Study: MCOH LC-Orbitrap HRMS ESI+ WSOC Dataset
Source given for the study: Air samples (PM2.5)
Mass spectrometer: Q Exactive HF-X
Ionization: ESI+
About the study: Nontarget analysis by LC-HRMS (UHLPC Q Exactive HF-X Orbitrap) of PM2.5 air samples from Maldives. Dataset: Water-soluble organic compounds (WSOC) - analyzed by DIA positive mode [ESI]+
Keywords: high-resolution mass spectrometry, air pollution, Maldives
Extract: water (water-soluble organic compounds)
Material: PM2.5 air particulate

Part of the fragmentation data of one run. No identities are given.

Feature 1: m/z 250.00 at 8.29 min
53.0389 3
55.0545 3
59.0606 33
65.0387 4
69.9924 6
70.0288 2
77.0408 2
79.0590 4
83.0929 2
87.0499 3
89.0657 100
90.0681 5
91.0593 5
95.0533 4
113.0344 7
115.0541 3
133.0858 21
162.0912 2
182.0558 4
200.0663 4
244.0925 7

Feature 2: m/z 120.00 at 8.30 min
53.0025 7
53.0389 9
55.0545 100
56.0497 9
58.0653 19
59.0731 13
60.0446 74
65.0387 11
67.0543 11
79.0590 12
80.0542 8
81.0772 10
82.0599 10
82.0725 8
83.0678 16
83.0929 20
84.0874 8
91.0593 15
95.0534 8
96.0486 9
96.0724 7
97.0680 7
100.0790 7
109.0759 11
110.0599 32
110.0837 14
111.0915 7
118.0861 10

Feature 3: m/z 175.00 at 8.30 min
51.0232 15
53.0389 15
55.0545 19
58.0653 18
62.9292 13
63.9287 15
65.0387 19
67.0543 13
72.0443 18
79.0589 20
80.0543 13
81.0772 19
83.0930 16
84.0874 12
87.0612 12
91.0593 22
93.0740 14
95.0534 24
95.0897 11
97.0680 29
105.0459 12
105.0710 11
109.0647 12
120.0807 13
134.0963 11
138.9926 13
148.0867 100
162.0911 11

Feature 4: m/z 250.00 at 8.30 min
53.0389 3
55.0545 4
59.0606 37
65.0387 4
67.0543 2
69.9924 6
70.0288 2
70.0651 2
77.0408 3
79.0589 3
83.0929 2
87.0499 3
89.0657 100
90.0682 4
91.0593 5
93.0740 2
95.0533 4
113.0344 8
115.0542 3
133.0858 20
182.0559 4
200.0663 5
212.1645 2
244.0926 8

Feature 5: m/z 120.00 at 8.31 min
53.0025 8
53.0389 12
55.0181 9
55.0545 100
56.0497 9
58.0653 23
59.0731 15
60.0445 75
62.9292 8
65.0387 12
67.0543 13
79.0589 13
80.0542 9
81.0771 11
82.0599 13
83.0678 18
83.0930 21
84.0874 8
91.0593 16
95.0534 8
96.0486 10
96.0724 8
109.0521 8
109.0759 13
110.0599 34
110.0837 17
111.0914 8
118.0861 12

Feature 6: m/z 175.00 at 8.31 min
51.0232 16
53.0389 15
55.0545 20
58.0653 19
62.9292 11
63.9287 17
65.0387 21
65.9256 10
67.0543 16
72.0443 18
79.0589 20
80.0542 12
81.0772 19
83.0930 17
84.0874 13
91.0593 23
93.0740 15
95.0534 25
95.0897 11
97.0680 34
105.0459 12
105.0710 11
109.0647 13
120.0807 13
134.0963 12
138.9926 13
148.0867 100
162.0912 11

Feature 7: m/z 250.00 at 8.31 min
53.0389 3
55.0181 2
55.0545 4
59.0606 37
65.0387 5
67.0543 2
69.9924 7
70.0287 3
70.0651 3
77.0408 3
79.0590 4
81.0772 2
83.0929 2
87.0499 3
89.0657 100
90.0682 4
91.0593 6
93.0740 2
95.0533 5
97.0680 3
105.0459 3
113.0344 8
115.0541 4
133.0858 20
182.0560 4
200.0663 5
212.1643 3
244.0925 8

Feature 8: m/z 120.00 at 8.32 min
53.0025 7
53.0389 10
55.0181 9
55.0545 100
56.0497 9
58.0653 20
59.0732 13
60.0445 75
65.0387 12
67.0543 12
79.0589 14
80.0542 9
81.0772 12
82.0599 10
83.0678 18
83.0929 22
91.0593 16
95.0533 8
96.0486 10
96.0724 9
97.0680 9
97.0793 8
100.0790 7
109.0521 8
109.0760 13
110.0599 33
110.0837 16
118.0861 9

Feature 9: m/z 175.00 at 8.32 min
51.0232 16
53.0389 15
55.0545 20
58.0653 16
62.9291 13
63.9287 15
65.0387 20
67.0543 14
72.0443 18
73.0759 11
79.0589 20
80.0542 13
81.0771 21
83.0929 18
84.0874 12
91.0593 22
93.0740 14
95.0533 24
95.0897 11
97.0680 39
105.0458 12
105.0710 10
109.0647 12
120.0807 13
134.0962 11
138.9926 12
148.0867 100
162.0911 12

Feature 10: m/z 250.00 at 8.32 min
53.0389 5
55.0181 3
55.0545 5
59.0606 44
65.0387 6
67.0543 3
69.9924 9
70.0288 4
70.0651 3
77.0408 4
79.0590 5
81.0772 3
87.0499 3
89.0657 100
90.0682 5
91.0593 8
93.0741 3
95.0534 6
97.0681 3
100.1154 3
105.0458 3
113.0344 12
115.0541 4
133.0858 21
182.0559 5
200.0663 7
212.1644 4
244.0925 11

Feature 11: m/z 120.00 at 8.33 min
53.0025 8
53.0389 12
55.0181 12
55.0545 100
56.0497 10
58.0653 20
59.0732 13
60.0446 73
65.0387 11
67.0543 12
79.0590 14
80.0542 11
81.0772 13
82.0599 13
82.0725 8
83.0678 19
83.0929 21
91.0593 18
95.0534 8
96.0486 10
97.0680 10
97.0793 9
100.0790 9
109.0522 9
109.0760 12
110.0599 35
110.0837 16
118.0862 12

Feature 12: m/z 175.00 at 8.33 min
51.0232 14
53.0389 15
55.0545 20
58.0653 15
62.9292 12
63.9287 14
65.0387 20
67.0543 13
72.0443 17
73.0760 12
79.0589 19
80.0542 12
81.0772 19
83.0930 18
84.0874 12
91.0593 21
93.0740 12
95.0534 21
95.0897 12
97.0680 44
105.0458 11
109.0647 12
120.0807 13
134.0963 12
138.9926 13
148.0768 13
148.0867 100
162.0912 11
